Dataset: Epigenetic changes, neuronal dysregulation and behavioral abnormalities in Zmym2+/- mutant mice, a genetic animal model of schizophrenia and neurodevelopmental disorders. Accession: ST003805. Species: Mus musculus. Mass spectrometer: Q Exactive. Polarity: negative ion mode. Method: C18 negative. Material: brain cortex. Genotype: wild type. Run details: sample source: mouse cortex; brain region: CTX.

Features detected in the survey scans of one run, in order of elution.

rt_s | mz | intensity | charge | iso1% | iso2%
893 | 130.998 | 2.3e5 | - | - | -
894 | 150.991 | 7.8e5 | - | - | -
894 | 146.011 | 1.0e6 | - | - | -
894 | 146.966 | 2.0e6 | - | - | -
894 | 134.894 | 9.0e5 | - | - | -
894 | 117.929 | 8.7e5 | - | - | -
894 | 138.970 | 8.6e5 | - | - | -
894 | 150.012 | 2.4e5 | - | - | -
895 | 146.966 | 1.7e6 | - | - | -
895 | 131.036 | 9.7e5 | 1 | 4 | -
895 | 130.041 | 6.2e5 | - | - | -
895 | 157.052 | 3.7e5 | - | - | -
895 | 120.057 | 3.0e5 | - | - | -
895 | 171.067 | 2.8e5 | - | - | -
895 | 172.063 | 2.6e5 | - | - | -
896 | 107.036 | 1.4e6 | - | - | -
896 | 83.025 | 1.2e6 | - | - | -
896 | 110.008 | 1.1e6 | - | - | -
896 | 145.052 | 7.8e5 | - | - | -
896 | 133.052 | 5.1e5 | - | - | -
896 | 92.025 | 3.0e5 | - | - | -
896 | 109.040 | 2.5e5 | - | - | -
896 | 186.078 | 2.4e5 | - | - | -
896 | 115.004 | 5.4e5 | - | - | -
897 | 149.988 | 5.2e5 | - | - | -
898 | 117.929 | 7.2e5 | - | - | -
899 | 110.007 | 1.4e6 | 1 | 9 | -
899 | 150.970 | 7.3e5 | - | - | -
899 | 149.988 | 6.3e5 | - | - | -
899 | 149.977 | 3.2e5 | - | - | -
899 | 79.957 | 2.4e5 | - | - | -
899 | 110.001 | 2.2e5 | - | - | -
899 | 131.036 | 6.7e5 | - | - | -
899 | 130.041 | 4.1e5 | - | - | -
899 | 157.052 | 3.4e5 | - | - | -
899 | 133.052 | 3.2e5 | - | - | -
899 | 121.052 | 3.2e5 | - | - | -
899 | 172.063 | 2.8e5 | - | - | -
899 | 171.067 | 2.4e5 | - | - | -
900 | 134.894 | 7.4e5 | - | - | -
900 | 115.004 | 6.4e5 | - | - | -
900 | 145.052 | 5.3e5 | - | - | -
900 | 92.025 | 2.9e5 | - | - | -
900 | 109.001 | 2.3e5 | - | - | -
901 | 149.975 | 2.5e5 | - | - | -
901 | 146.966 | 1.6e6 | - | - | -
901 | 150.970 | 8.1e5 | - | - | -
901 | 149.984 | 2.7e5 | - | - | -
901 | 117.929 | 8.4e5 | - | - | -
901 | 236.971 | 2.8e5 | - | - | -
901 | 377.272 | 2.2e5 | - | - | -
902 | 149.986 | 3.8e5 | - | - | -
903 | 107.036 | 1.5e6 | - | - | -
903 | 133.052 | 3.1e5 | - | - | -
903 | 92.025 | 2.3e5 | - | - | -
903 | 121.052 | 2.2e5 | - | - | -
903 | 107.036 | 1.7e6 | - | - | -
903 | 131.036 | 6.2e5 | - | - | -
904 | 146.966 | 1.5e6 | - | - | -
904 | 138.970 | 9.0e5 | - | - | -
904 | 79.957 | 2.3e5 | - | - | -
904 | 107.036 | 9.7e5 | - | - | -
904 | 145.052 | 4.7e5 | - | - | -
904 | 107.044 | 3.9e5 | - | - | -
905 | 149.988 | 6.9e5 | - | - | -
905 | 109.000 | 2.3e5 | - | - | -
906 | 150.013 | 2.8e5 | - | - | -
906 | 117.929 | 8.2e5 | - | - | -
906 | 79.957 | 2.3e5 | - | - | -
907 | 107.036 | 1.6e6 | 1 | 5 | 9
907 | 131.036 | 6.4e5 | - | - | -
907 | 145.052 | 4.8e5 | - | - | -
907 | 157.052 | 3.4e5 | - | - | -
907 | 133.052 | 3.2e5 | - | - | -
907 | 130.041 | 3.1e5 | - | - | -
907 | 172.063 | 3.0e5 | - | - | -
907 | 121.052 | 2.8e5 | - | - | -
907 | 171.067 | 2.6e5 | - | - | -
907 | 120.057 | 2.2e5 | - | - | -
908 | 110.007 | 1.4e6 | - | - | -
908 | 83.025 | 5.0e5 | - | - | -
908 | 109.000 | 2.4e5 | - | - | -
908 | 146.966 | 1.4e6 | - | - | -
909 | 109.001 | 2.2e5 | - | - | -
909 | 146.011 | 1.4e6 | - | - | -
909 | 149.989 | 7.1e5 | - | - | -
909 | 134.895 | 6.4e5 | - | - | -
910 | 150.013 | 3.0e5 | - | - | -
912 | 149.988 | 8.2e5 | - | - | -
912 | 109.000 | 3.2e5 | - | - | -
912 | 107.036 | 7.2e5 | - | - | -
912 | 150.011 | 3.3e5 | - | - | -
912 | 110.007 | 1.5e6 | - | - | -
912 | 79.957 | 2.7e5 | - | - | -
913 | 107.036 | 7.4e5 | - | - | -
913 | 149.981 | 2.3e5 | - | - | -
914 | 107.036 | 1.5e6 | - | - | -
914 | 131.036 | 4.7e5 | - | - | -
914 | 145.052 | 3.6e5 | - | - | -
914 | 133.052 | 3.3e5 | - | - | -
914 | 121.052 | 2.3e5 | - | - | -
914 | 149.976 | 3.3e5 | - | - | -
914 | 146.966 | 1.5e6 | - | - | -
914 | 79.957 | 3.0e5 | - | - | -
915 | 146.011 | 1.9e6 | - | - | -
915 | 83.025 | 3.4e5 | - | - | -
916 | 149.988 | 1.0e6 | - | - | -
916 | 331.264 | 4.7e5 | - | - | -
916 | 107.044 | 2.7e5 | - | - | -
916 | 150.012 | 3.2e5 | - | - | -
916 | 149.975 | 3.0e5 | - | - | -
917 | 149.977 | 3.6e5 | - | - | -
917 | 109.000 | 3.0e5 | - | - | -
920 | 83.025 | 7.2e5 | - | - | -
920 | 133.052 | 6.3e5 | - | - | -
920 | 157.052 | 6.0e5 | - | - | -
920 | 172.063 | 5.3e5 | - | - | -
920 | 130.041 | 5.1e5 | - | - | -
920 | 121.052 | 3.8e5 | - | - | -
920 | 92.025 | 3.8e5 | - | - | -
920 | 90.009 | 3.6e5 | - | - | -
920 | 171.067 | 3.1e5 | - | - | -
920 | 120.057 | 3.0e5 | - | - | -
920 | 213.089 | 2.9e5 | - | - | -
920 | 186.078 | 2.6e5 | - | - | -
920 | 159.067 | 2.4e5 | - | - | -
920 | 213.078 | 2.3e5 | - | - | -
920 | 116.025 | 2.3e5 | - | - | -
920 | 132.057 | 2.3e5 | - | - | -
920 | 118.041 | 2.2e5 | - | - | -
920 | 146.966 | 1.3e6 | - | - | -
920 | 149.974 | 2.3e5 | - | - | -
922 | 109.000 | 3.1e5 | - | - | -
922 | 149.988 | 9.7e5 | - | - | -
923 | 146.966 | 1.9e6 | - | - | -
923 | 220.976 | 1.8e6 | - | - | -
923 | 190.965 | 1.6e6 | - | - | -
923 | 210.991 | 1.3e6 | - | - | -
923 | 135.895 | 2.4e5 | - | - | -
923 | 212.075 | 2.2e6 | 1 | 11 | -
923 | 107.036 | 1.2e6 | - | - | -
923 | 83.025 | 4.2e5 | - | - | -
923 | 145.052 | 3.2e5 | - | - | -
925 | 149.988 | 1.4e6 | - | - | -
925 | 149.989 | 1.2e6 | - | - | -
925 | 224.971 | 4.9e5 | - | - | -
925 | 152.986 | 4.1e5 | - | - | -
925 | 109.001 | 4.0e5 | - | - | -
925 | 226.986 | 4.0e5 | - | - | -
925 | 79.957 | 3.9e5 | - | - | -
925 | 149.982 | 3.4e5 | - | - | -
925 | 124.988 | 2.3e5 | - | - | -
925 | 80.965 | 2.3e5 | - | - | -
925 | 123.003 | 5.5e5 | - | - | -
925 | 134.976 | 4.1e5 | - | - | -
925 | 110.001 | 4.1e5 | - | - | -
925 | 140.986 | 3.3e5 | - | - | -
925 | 150.009 | 2.5e5 | - | - | -
925 | 149.974 | 5.7e5 | - | - | -
926 | 149.976 | 4.5e5 | - | - | -
926 | 150.015 | 4.0e5 | - | - | -
927 | 107.036 | 1.3e6 | - | - | -
927 | 212.075 | 1.1e6 | - | - | -
927 | 131.036 | 5.2e5 | - | - | -
927 | 133.052 | 4.1e5 | - | - | -
927 | 150.012 | 5.0e5 | - | - | -
927 | 145.052 | 3.9e5 | - | - | -
927 | 83.025 | 3.9e5 | - | - | -
927 | 149.975 | 3.8e5 | - | - | -
927 | 150.006 | 2.5e5 | - | - | -
927 | 92.025 | 2.3e5 | - | - | -
928 | 149.980 | 3.1e5 | - | - | -
929 | 109.000 | 3.9e5 | - | - | -
929 | 109.001 | 3.0e5 | - | - | -
929 | 146.966 | 1.2e6 | - | - | -
929 | 79.957 | 4.0e5 | - | - | -
929 | 152.986 | 3.9e5 | - | - | -
929 | 182.977 | 2.5e5 | - | - | -
930 | 134.895 | 1.4e6 | - | - | -
930 | 158.975 | 4.0e5 | - | - | -
930 | 212.075 | 1.6e6 | - | - | -
930 | 149.976 | 5.1e5 | - | - | -
930 | 107.036 | 4.3e5 | - | - | -
932 | 109.001 | 2.5e5 | - | - | -
932 | 107.036 | 8.0e5 | - | - | -
932 | 131.036 | 3.4e5 | - | - | -
932 | 145.052 | 2.3e5 | - | - | -
932 | 83.025 | 2.4e5 | - | - | -
933 | 150.013 | 4.7e5 | - | - | -
934 | 109.001 | 3.2e5 | - | - | -
934 | 94.004 | 2.2e5 | - | - | -
934 | 150.991 | 1.9e6 | - | - | -
934 | 134.894 | 1.6e6 | - | - | -
934 | 109.000 | 4.1e5 | - | - | -
934 | 79.957 | 4.0e5 | - | - | -
934 | 198.991 | 2.8e5 | - | - | -
935 | 149.976 | 5.8e5 | - | - | -
935 | 110.001 | 3.8e5 | - | - | -
935 | 150.008 | 3.5e5 | - | - | -
936 | 107.036 | 1.6e6 | - | - | -
936 | 149.988 | 1.5e6 | - | - | -
936 | 212.075 | 1.4e6 | - | - | -
936 | 187.974 | 6.8e5 | - | - | -
936 | 109.000 | 4.2e5 | - | - | -
937 | 131.036 | 1.5e6 | - | - | -
937 | 90.009 | 8.0e5 | - | - | -
937 | 145.052 | 7.8e5 | - | - | -
937 | 133.052 | 6.3e5 | - | - | -
937 | 83.025 | 6.2e5 | - | - | -
937 | 130.041 | 4.4e5 | - | - | -
937 | 172.063 | 4.0e5 | - | - | -
937 | 116.025 | 3.3e5 | - | - | -
937 | 117.020 | 2.2e5 | - | - | -
937 | 107.036 | 5.7e5 | - | - | -
937 | 134.895 | 1.9e6 | - | - | -
937 | 158.939 | 1.3e6 | - | - | -
937 | 149.983 | 5.0e5 | - | - | -
937 | 150.006 | 3.0e5 | - | - | -
937 | 150.044 | 2.3e5 | - | - | -
938 | 150.012 | 5.9e5 | - | - | -
938 | 150.014 | 5.6e5 | - | - | -
938 | 149.976 | 4.3e5 | - | - | -
939 | 109.000 | 3.6e5 | - | - | -
939 | 106.041 | 1.6e6 | - | - | -
940 | 212.075 | 1.3e6 | - | - | -
940 | 109.001 | 3.4e5 | - | - | -
941 | 149.988 | 1.4e6 | - | - | -
941 | 109.000 | 3.9e5 | - | - | -
941 | 158.939 | 1.5e6 | - | - | -
941 | 80.965 | 2.5e5 | - | - | -
942 | 149.974 | 2.4e5 | - | - | -
942 | 117.929 | 1.3e6 | - | - | -
943 | 158.939 | 1.5e6 | - | - | -
943 | 149.975 | 6.7e5 | - | - | -
943 | 150.011 | 4.2e5 | - | - | -
943 | 108.993 | 2.2e5 | - | - | -
943 | 212.075 | 1.6e6 | - | - | -
944 | 131.036 | 3.6e5 | - | - | -
944 | 83.025 | 2.7e5 | - | - | -
944 | 109.000 | 4.8e5 | - | - | -
945 | 150.011 | 5.2e5 | - | - | -
945 | 158.939 | 2.1e6 | - | - | -
945 | 134.976 | 3.8e5 | - | - | -
945 | 124.971 | 6.2e5 | - | - | -
945 | 107.036 | 2.8e5 | - | - | -
946 | 150.013 | 7.0e5 | - | - | -
946 | 149.749 | 2.9e5 | - | - | -
946 | 821.565 | 1.1e6 | - | - | -
947 | 188.986 | 7.3e5 | - | - | -
947 | 188.966 | 4.6e5 | - | - | -
947 | 149.967 | 2.6e5 | - | - | -
947 | 79.957 | 4.9e5 | - | - | -
947 | 107.036 | 8.9e5 | - | - | -
947 | 149.975 | 7.5e5 | - | - | -
947 | 83.025 | 3.6e5 | - | - | -
947 | 131.036 | 3.3e5 | - | - | -
947 | 85.999 | 3.5e5 | - | - | -
947 | 149.944 | 2.7e5 | - | - | -
948 | 150.020 | 3.2e5 | - | - | -
948 | 149.988 | 1.8e6 | - | - | -
948 | 822.569 | 5.6e5 | - | - | -
948 | 110.001 | 4.5e5 | - | - | -
948 | 100.933 | 3.5e5 | - | - | -
948 | 843.550 | 3.0e5 | - | - | -
948 | 181.984 | 2.3e5 | - | - | -
949 | 795.549 | 4.1e5 | - | - | -
950 | 149.988 | 2.0e6 | - | - | -
950 | 109.000 | 5.0e5 | - | - | -
950 | 118.927 | 3.3e5 | - | - | -
951 | 107.036 | 6.0e5 | - | - | -
951 | 149.974 | 4.4e5 | - | - | -
951 | 149.749 | 3.5e5 | - | - | -
951 | 268.147 | 3.6e5 | - | - | -
951 | 202.965 | 3.6e5 | - | - | -
951 | 105.960 | 3.5e5 | - | - | -
952 | 150.014 | 6.3e5 | - | - | -
952 | 265.159 | 2.7e5 | - | - | -
952 | 417.170 | 2.6e5 | - | - | -
953 | 149.986 | 8.1e5 | - | - | -
953 | 150.011 | 7.1e5 | - | - | -
953 | 146.976 | 6.6e5 | - | - | -
953 | 79.957 | 4.2e5 | - | - | -
953 | 108.992 | 2.7e5 | - | - | -
953 | 149.988 | 1.9e6 | - | - | -
953 | 149.967 | 3.4e5 | - | - | -
954 | 118.927 | 4.7e5 | - | - | -
954 | 212.075 | 1.4e6 | - | - | -
955 | 115.921 | 2.2e6 | - | - | -
955 | 94.981 | 1.1e6 | - | - | -
955 | 149.975 | 1.0e6 | - | - | -
955 | 79.957 | 5.7e5 | - | - | -
955 | 94.004 | 5.4e5 | - | - | -
955 | 265.162 | 4.5e5 | - | - | -
955 | 96.960 | 4.4e5 | - | - | -
955 | 107.036 | 4.4e5 | - | - | -
955 | 222.991 | 4.1e5 | - | - | -
955 | 149.749 | 2.3e5 | - | - | -
955 | 160.991 | 2.2e5 | - | - | -
955 | 134.976 | 4.4e5 | - | - | -
955 | 299.108 | 2.9e5 | - | - | -
955 | 137.892 | 1.7e6 | - | - | -
955 | 150.013 | 9.1e5 | - | - | -
955 | 134.889 | 3.0e5 | - | - | -
956 | 212.075 | 1.9e6 | - | - | -
956 | 107.044 | 8.8e5 | - | - | -
956 | 83.025 | 6.3e5 | - | - | -
956 | 149.749 | 4.4e5 | - | - | -
957 | 110.001 | 5.8e5 | - | - | -
957 | 174.005 | 3.0e5 | - | - | -
957 | 162.970 | 1.6e6 | - | - | -
957 | 205.000 | 7.8e5 | - | - | -
957 | 124.004 | 5.4e5 | - | - | -
957 | 123.979 | 4.5e5 | - | - | -
957 | 96.960 | 3.9e5 | - | - | -
957 | 109.009 | 2.4e5 | - | - | -
957 | 190.957 | 2.3e5 | - | - | -
958 | 90.009 | 9.5e5 | - | - | -
958 | 118.927 | 8.3e5 | - | - | -
958 | 109.007 | 5.0e5 | - | - | -
959 | 79.957 | 3.7e5 | - | - | -
959 | 109.000 | 5.7e5 | - | - | -
959 | 82.954 | 2.7e5 | - | - | -
959 | 85.999 | 5.1e5 | - | - | -
959 | 109.001 | 4.8e5 | - | - | -
959 | 150.241 | 4.5e5 | - | - | -
959 | 129.970 | 4.3e5 | - | - | -
959 | 95.952 | 2.4e5 | - | - | -
960 | 198.005 | 6.2e5 | - | - | -
960 | 90.009 | 6.1e5 | - | - | -
960 | 97.988 | 3.6e5 | - | - | -
960 | 116.921 | 3.5e5 | - | - | -
960 | 122.996 | 3.0e5 | - | - | -
960 | 300.152 | 2.9e5 | - | - | -
960 | 134.899 | 5.7e5 | - | - | -
960 | 161.010 | 2.4e5 | - | - | -
960 | 108.993 | 2.2e5 | - | - | -
961 | 149.749 | 3.8e5 | - | - | -
961 | 149.966 | 2.2e5 | - | - | -
961 | 150.006 | 6.5e5 | - | - | -
961 | 149.945 | 4.4e5 | - | - | -
962 | 118.927 | 9.9e5 | - | - | -
963 | 118.927 | 1.4e6 | - | - | -
963 | 170.011 | 1.0e6 | - | - | -
963 | 150.011 | 9.7e5 | - | - | -
963 | 134.889 | 6.9e5 | - | - | -
963 | 136.999 | 5.4e5 | - | - | -
963 | 109.999 | 3.5e5 | - | - | -
963 | 134.908 | 3.1e5 | - | - | -
963 | 121.004 | 2.8e5 | - | - | -
963 | 181.025 | 2.6e5 | - | - | -
963 | 108.993 | 2.2e5 | - | - | -
963 | 249.970 | 3.4e5 | - | - | -
963 | 134.878 | 3.1e5 | - | - | -
963 | 96.960 | 3.8e5 | - | - | -
964 | 85.999 | 5.4e5 | - | - | -
964 | 149.981 | 6.2e5 | - | - | -
964 | 134.905 | 2.5e5 | - | - | -
965 | 118.005 | 1.6e6 | - | - | -
965 | 149.977 | 1.2e6 | - | - | -
965 | 93.009 | 1.0e6 | - | - | -
965 | 145.015 | 4.1e5 | - | - | -
965 | 134.880 | 3.8e5 | - | - | -
965 | 107.025 | 3.0e5 | - | - | -
965 | 102.010 | 2.6e5 | - | - | -
965 | 109.000 | 6.0e5 | - | - | -
965 | 149.967 | 5.5e5 | - | - | -
965 | 150.020 | 4.2e5 | - | - | -
965 | 149.749 | 3.1e5 | - | - | -
965 | 142.924 | 2.9e5 | - | - | -
965 | 141.923 | 2.2e6 | - | - | -
965 | 208.976 | 8.1e5 | - | - | -
965 | 126.970 | 4.6e5 | - | - | -
965 | 135.971 | 4.1e5 | - | - | -
965 | 309.153 | 3.3e5 | - | - | -
965 | 365.072 | 3.1e5 | - | - | -
966 | 118.927 | 2.0e6 | - | - | -
966 | 149.974 | 8.5e5 | - | - | -
966 | 116.921 | 7.2e5 | - | - | -
966 | 96.960 | 4.9e5 | - | - | -
966 | 161.994 | 4.3e5 | - | - | -
966 | 111.008 | 4.2e5 | - | - | -
966 | 173.994 | 3.3e5 | - | - | -
966 | 80.965 | 4.4e5 | - | - | -
966 | 116.915 | 2.3e5 | - | - | -
967 | 150.002 | 1.5e6 | - | - | -
967 | 116.924 | 9.0e5 | - | - | -
967 | 109.000 | 6.6e5 | - | - | -
967 | 299.158 | 5.4e5 | - | - | -
967 | 94.004 | 5.3e5 | - | - | -
967 | 150.044 | 4.7e5 | - | - | -
967 | 148.999 | 3.2e5 | - | - | -
967 | 265.133 | 3.1e5 | - | - | -
967 | 243.027 | 2.6e5 | - | - | -
967 | 397.077 | 4.0e5 | - | - | -
967 | 150.004 | 7.0e5 | - | - | -
968 | 150.011 | 8.1e5 | - | - | -
968 | 134.910 | 3.8e5 | - | - | -
968 | 212.075 | 1.3e6 | - | - | -
968 | 116.924 | 7.0e5 | - | - | -
969 | 150.021 | 3.5e5 | - | - | -
